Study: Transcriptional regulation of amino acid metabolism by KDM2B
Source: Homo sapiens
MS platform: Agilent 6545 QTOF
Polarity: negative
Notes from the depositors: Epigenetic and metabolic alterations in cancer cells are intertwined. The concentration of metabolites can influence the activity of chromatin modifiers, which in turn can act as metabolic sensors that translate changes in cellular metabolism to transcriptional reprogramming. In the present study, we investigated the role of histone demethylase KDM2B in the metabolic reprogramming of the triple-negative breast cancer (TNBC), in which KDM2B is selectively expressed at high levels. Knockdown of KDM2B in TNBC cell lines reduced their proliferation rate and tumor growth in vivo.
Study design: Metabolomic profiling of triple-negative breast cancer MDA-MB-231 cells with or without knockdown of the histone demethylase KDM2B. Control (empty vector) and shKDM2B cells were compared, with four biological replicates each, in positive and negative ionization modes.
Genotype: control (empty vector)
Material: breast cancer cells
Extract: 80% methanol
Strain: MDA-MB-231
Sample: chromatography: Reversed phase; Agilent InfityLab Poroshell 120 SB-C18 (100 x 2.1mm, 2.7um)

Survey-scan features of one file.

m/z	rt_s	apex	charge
231.0500	589	1.3e5	-
256.1551	589	1.0e5	-
801.8331	589	5.0e4	2
293.0451	589	5.0e4	-
285.0162	589	4.6e4	-
245.1392	589	4.4e4	-
229.1078	590	5.9e4	-
403.1977	590	3.6e4	-
255.1141	590	2.3e5	-
359.1347	591	3.7e4	-
480.1453	593	3.9e4	1
231.1233	593	2.2e5	-
145.0859	594	2.3e5	-
317.0063	594	7.5e4	-
213.1126	594	7.2e4	1
1063.4502	594	4.4e4	1
766.4055	594	4.3e4	2
531.2222	595	5.2e4	2
381.0193	596	1.0e5	-
292.0492	596	7.3e4	-
157.0496	596	4.3e4	-
336.1927	596	8.3e4	1
267.0908	596	5.3e4	-
287.0321	597	8.2e4	-
125.0958	597	7.8e4	1
243.0058	597	4.1e4	-
383.1610	597	3.7e4	1
209.0785	597	1.5e5	1
361.1504	598	5.5e4	1
825.9202	600	1.5e5	2
379.1430	600	6.3e4	-
188.9970	600	3.6e4	-
355.0205	600	1.5e5	-
310.0018	602	3.8e4	-
237.0766	602	2.2e5	-
209.0034	602	1.3e5	-
371.0593	602	1.2e5	1
257.1395	602	7.2e4	1
245.1391	602	5.0e4	-
289.0115	603	7.6e4	-
257.0051	603	4.1e4	-
334.9974	604	6.6e4	-
434.0833	604	6.4e4	-
866.9259	604	4.8e4	2
157.0147	604	4.7e4	-
375.0297	604	1.4e5	1
411.0083	604	1.3e5	1
466.1660	604	1.1e5	1
315.0276	604	8.6e4	-
265.0324	604	8.0e4	-
451.0239	604	4.8e4	-
752.1631	604	4.6e4	1
405.0007	604	4.5e4	-
707.1047	604	4.5e4	1
437.0077	604	4.2e4	-
295.0207	604	3.9e4	-
99.0074	604	3.6e4	-
429.0197	604	3.6e4	-
724.1313	605	5.8e4	1
267.0102	605	4.8e4	-
729.0871	605	3.6e4	1
255.0262	605	1.5e5	-
301.0116	605	9.7e4	-
483.0081	605	6.1e4	1
964.9489	605	5.1e4	2
387.0562	605	4.6e4	-
409.0503	605	3.7e4	-
319.0020	606	1.3e5	-
349.0132	606	9.0e4	-
345.0384	607	4.0e4	-
803.8419	607	6.7e4	2
409.0137	607	4.4e4	-
189.0352	608	5.5e4	-
808.1675	608	5.2e4	1
245.0017	609	1.3e5	-
259.1184	609	6.5e4	-
189.0179	609	4.8e4	-
640.1767	609	4.2e4	-
490.0878	609	2.3e5	1
390.2395	609	1.0e5	1
901.4377	609	7.9e4	2
376.1341	609	6.3e4	-
269.0419	609	5.9e4	-
909.2287	609	3.6e4	1
206.0164	609	3.6e4	-
476.0929	610	3.1e5	1
210.9990	610	4.9e4	-
522.1007	610	3.9e4	1
279.0074	611	2.1e5	-
206.9880	611	4.9e4	-
299.0164	611	5.5e4	1
479.1674	612	5.9e4	-
281.0453	612	4.1e4	-
526.1319	612	8.2e4	1
194.0451	614	3.6e5	-
243.1235	614	1.9e5	1
461.1666	614	5.3e4	1
452.1493	614	4.0e4	-
257.1397	615	1.7e5	1
299.1501	615	4.0e4	-
949.4087	617	7.2e4	1
331.0223	617	5.8e4	-
245.1031	617	4.5e4	-
188.9969	618	3.7e4	-
448.1546	619	8.5e4	1
297.0364	620	4.1e4	-
207.0292	622	3.7e4	-
281.0056	623	4.5e4	-
157.0497	623	3.9e4	-
345.0380	623	3.7e4	-
267.0906	624	2.0e5	1
268.9854	624	1.0e5	-
379.0032	624	4.2e4	-
229.1078	625	7.0e4	-
253.0102	625	7.7e4	-
259.1184	626	4.5e4	-
242.9853	627	3.9e4	-
245.1032	627	2.1e5	1
191.0340	627	7.5e4	-
377.0437	627	4.5e4	-
769.4230	628	3.3e5	2
223.0192	628	8.1e4	-
202.0376	628	5.6e4	-
792.4275	628	4.4e4	2
787.4141	629	9.8e4	2
201.1126	629	1.2e5	-
321.0175	629	1.0e5	1
331.0023	630	5.9e4	-
419.0164	630	3.6e4	-
311.0146	631	5.1e4	-
375.1655	632	2.0e5	1
379.0034	632	4.5e4	-
526.1318	633	9.1e4	1
285.0164	633	6.4e4	-
258.1714	638	1.1e5	-
281.0058	638	5.1e4	-
287.0322	639	1.1e5	-
284.9972	639	5.0e4	-
257.1397	639	1.5e5	-
363.0291	639	6.6e4	-
317.0233	639	6.3e4	-
677.3447	639	4.9e4	2
680.3172	640	1.1e5	2
342.0073	640	4.4e4	-
317.0069	640	6.3e4	-
511.1330	640	5.2e4	1
154.9916	640	4.1e4	-
229.1440	641	1.6e5	-
880.9244	641	4.2e4	2
353.0241	643	7.6e4	-
526.1319	644	2.0e5	1
475.1829	644	1.1e5	1
735.8650	646	1.6e5	2
333.0184	646	1.3e5	-
271.0010	646	1.1e5	-
329.0067	646	4.6e4	-
206.0165	647	4.2e4	-
255.0697	649	1.5e5	1
360.2391	649	6.9e4	1
365.1177	650	3.8e5	1
292.9865	652	6.7e4	-
941.4404	652	5.9e4	1
281.0058	652	4.9e4	-
409.0505	652	4.0e4	-
229.0535	653	1.5e5	-
723.4291	653	9.9e4	1
300.9916	653	8.8e4	-
477.0377	653	4.4e4	-
319.0381	653	1.2e5	-
265.9948	653	3.7e4	-
821.4192	654	1.0e5	1
202.0185	654	6.7e4	-
238.9944	654	1.9e5	-
339.0082	654	1.5e5	-
419.0167	654	4.5e4	-
259.1550	655	6.6e4	-
317.0233	655	7.8e4	-
490.0879	656	1.4e5	-
254.0306	656	1.3e5	-
909.2288	656	1.2e5	1
492.0846	656	5.9e4	-
171.1018	656	5.3e4	-
375.1656	656	3.6e4	-
296.9976	657	3.7e5	1
323.0139	657	3.5e5	1
376.1340	657	1.2e5	-
194.9877	657	9.9e4	-
367.0030	657	9.5e4	-
538.0637	657	6.3e4	-
377.0437	657	5.2e4	-
512.0689	657	5.0e4	-
356.0237	657	4.0e4	-
508.0318	657	3.8e4	-
526.1661	658	1.6e5	1
409.0505	658	3.9e4	-
423.1244	658	1.1e5	1
310.9970	658	1.1e5	-
320.9984	658	1.0e5	-
242.9854	658	7.8e4	-
395.0345	658	7.0e4	-
285.0164	658	6.6e4	-
347.0334	659	7.5e4	-
298.9961	659	6.1e4	-
224.0710	659	3.7e4	-
365.0241	659	1.1e5	-
255.0262	660	1.2e5	1
377.0249	660	5.1e4	-
768.8541	661	7.1e4	2
363.0285	661	6.2e4	-
246.9810	662	1.6e5	-
259.1184	662	4.4e4	-
384.9938	663	6.8e4	-
224.9944	663	8.8e4	-
433.0128	663	6.1e4	-
281.0047	663	4.7e4	-
357.1015	664	4.6e4	-
245.1395	666	2.2e5	-
287.1403	666	1.1e5	1
288.9916	666	9.1e4	-
200.9971	666	4.2e4	-
259.1550	667	7.2e4	1
243.1601	668	6.4e4	1
197.0025	668	4.4e4	-
227.1282	668	8.6e4	1
207.1020	668	4.4e4	-
377.0435	668	4.1e4	-
418.9960	669	5.5e4	-
363.0090	670	6.9e4	-
228.9896	670	6.3e4	-
206.0165	670	4.6e4	-
273.1346	670	1.1e5	-
202.0185	670	6.6e4	-
281.0452	670	5.3e4	-
186.9976	670	4.6e4	-
1154.2099	670	4.1e4	3
185.0812	672	4.2e4	-
345.1557	672	3.7e4	1
273.0169	673	2.8e5	-
294.9823	673	2.7e5	1
258.1714	674	1.4e5	-
207.0039	674	4.7e4	-
299.0151	674	4.7e4	-
315.0273	675	6.9e4	-
461.1926	675	4.6e4	1
206.0498	675	4.2e4	-
255.1601	675	3.8e4	-
351.0087	676	1.9e5	-
250.9943	676	7.5e4	-
186.9976	676	5.6e4	-
377.0248	676	5.4e4	-
236.0958	676	1.6e5	-
120.0441	676	1.0e5	-
697.8724	676	8.6e4	2
303.0551	677	1.7e5	-
267.0773	677	2.0e5	1
222.9993	678	1.1e5	-
355.0204	678	3.3e5	-
253.0102	678	6.1e4	-
363.0285	678	5.4e4	-
300.9916	679	1.3e5	-
293.0040	679	5.5e4	-
409.0140	679	4.1e4	-
487.0049	679	3.9e4	-
215.0415	679	3.9e4	-
365.0240	679	1.0e5	-
271.1556	679	4.8e4	1
483.0285	679	4.3e4	-
369.0350	681	1.6e5	-
713.4022	681	1.4e5	1
173.0270	681	9.8e4	-
313.0119	681	7.1e4	-
407.0352	681	4.3e4	-
257.1397	681	3.0e5	1
229.0089	682	6.9e4	-
267.0061	682	6.2e4	-
287.1402	683	4.9e4	1
259.1184	683	4.5e4	-
320.9984	684	1.1e5	-
389.1817	684	8.2e4	1
187.0965	684	7.0e4	-
311.0134	684	6.5e4	-
319.0381	685	1.4e5	-
376.9861	685	5.5e4	-
399.0093	686	1.2e5	-
367.0201	686	9.2e4	-
324.9931	686	9.3e4	-
185.1176	686	7.9e4	1
283.0007	687	1.2e5	-
215.1282	687	5.9e4	-
221.1289	688	2.2e5	1
178.1226	688	6.3e4	-
267.1352	688	5.1e4	1
302.0307	688	3.8e4	-
223.0970	689	2.6e5	1
317.0232	689	7.6e4	-
461.0071	689	5.3e4	-
315.1817	689	4.3e4	-
228.9896	690	5.0e4	-
273.1346	691	6.6e4	-
259.1550	691	4.6e4	-
381.1676	692	1.2e5	1
469.0132	692	4.7e4	-
383.0148	692	1.6e5	-
336.0394	692	1.2e5	-
367.0027	692	9.8e4	1
180.9879	692	6.1e4	-
271.1556	692	4.6e4	-
479.0177	692	4.2e4	-
300.0628	693	1.5e5	-
365.0236	693	1.2e5	-
281.0026	693	1.0e5	1
241.1445	693	6.4e4	1
215.0415	693	4.0e4	-
338.0347	693	3.8e4	-
319.0639	694	1.3e5	-
346.0682	694	4.8e4	-
94.9935	694	1.5e5	-
944.4752	694	4.2e4	1
206.0165	695	4.9e4	-
489.1986	695	5.2e4	1
259.1183	696	6.7e4	-
387.0258	696	2.7e5	-
319.0381	696	1.2e5	-
321.0571	696	1.1e5	-
309.1017	696	5.1e4	-
368.9998	697	1.8e5	-
247.0001	697	1.1e5	-
445.0324	697	1.0e5	-
187.1329	697	8.4e4	-
252.9892	699	4.7e4	-
374.0137	699	4.5e4	-
493.0131	699	4.0e4	-
345.0176	700	5.8e4	-
102.9553	700	1.4e5	-
299.0131	700	4.7e4	-
245.1395	701	5.7e4	-
231.1599	702	3.6e4	-
279.0064	703	6.8e4	-
337.0290	703	2.2e5	-
343.0198	703	1.0e5	-
1034.5502	703	6.6e4	2
427.0414	703	6.2e4	-
441.0201	703	4.7e4	-
207.0461	703	4.2e4	-
388.0297	703	3.6e4	-
515.0354	704	3.8e4	-
385.1874	704	3.7e4	-
461.0070	704	5.4e4	-
209.0944	707	1.7e5	1
289.0084	707	9.0e4	-
214.9931	707	5.3e4	-
289.1656	708	8.3e4	-
491.0178	708	5.3e4	-
215.1282	708	2.3e5	-
329.0043	708	1.5e5	-
461.0445	708	5.8e4	-
96.9682	709	3.8e5	-
188.9508	709	1.5e5	-
292.9869	709	6.3e4	-
259.1550	710	1.0e5	1
377.0248	711	5.7e4	1
206.0495	711	5.4e4	-
253.1080	711	1.4e5	1
296.9976	713	3.1e5	-
358.9955	713	3.1e5	-
271.1556	713	5.2e4	1
287.0122	713	1.2e5	-
278.9875	713	1.1e5	-
403.1976	713	8.7e4	1
214.9931	713	6.0e4	-
96.9587	714	3.5e5	-
296.1476	714	8.2e4	-
273.1710	714	4.0e4	-
264.1375	715	9.1e4	-
461.0069	715	5.9e4	-
421.1868	715	5.4e4	1
372.2295	716	1.3e5	1
371.0148	716	1.2e5	-
427.0210	716	7.2e4	-
587.7625	717	2.3e5	2
418.2345	717	1.6e5	1
459.0481	717	6.1e4	-
414.1514	717	4.1e4	-
451.0025	717	1.0e5	-
165.0374	717	6.2e4	-
473.0263	717	4.6e4	-
293.0035	718	5.4e4	-
206.0495	718	5.1e4	-
417.0000	718	1.1e5	-
379.0396	718	7.0e4	1
160.9755	718	5.2e4	-
361.0104	719	1.7e5	-
215.1282	719	1.1e5	-
317.0232	719	8.2e4	-
258.1712	719	8.1e4	-
349.0287	719	7.9e4	-
257.9886	719	4.0e4	-
273.1346	719	3.9e4	-
279.1270	720	1.4e5	-
503.2143	720	1.1e5	1
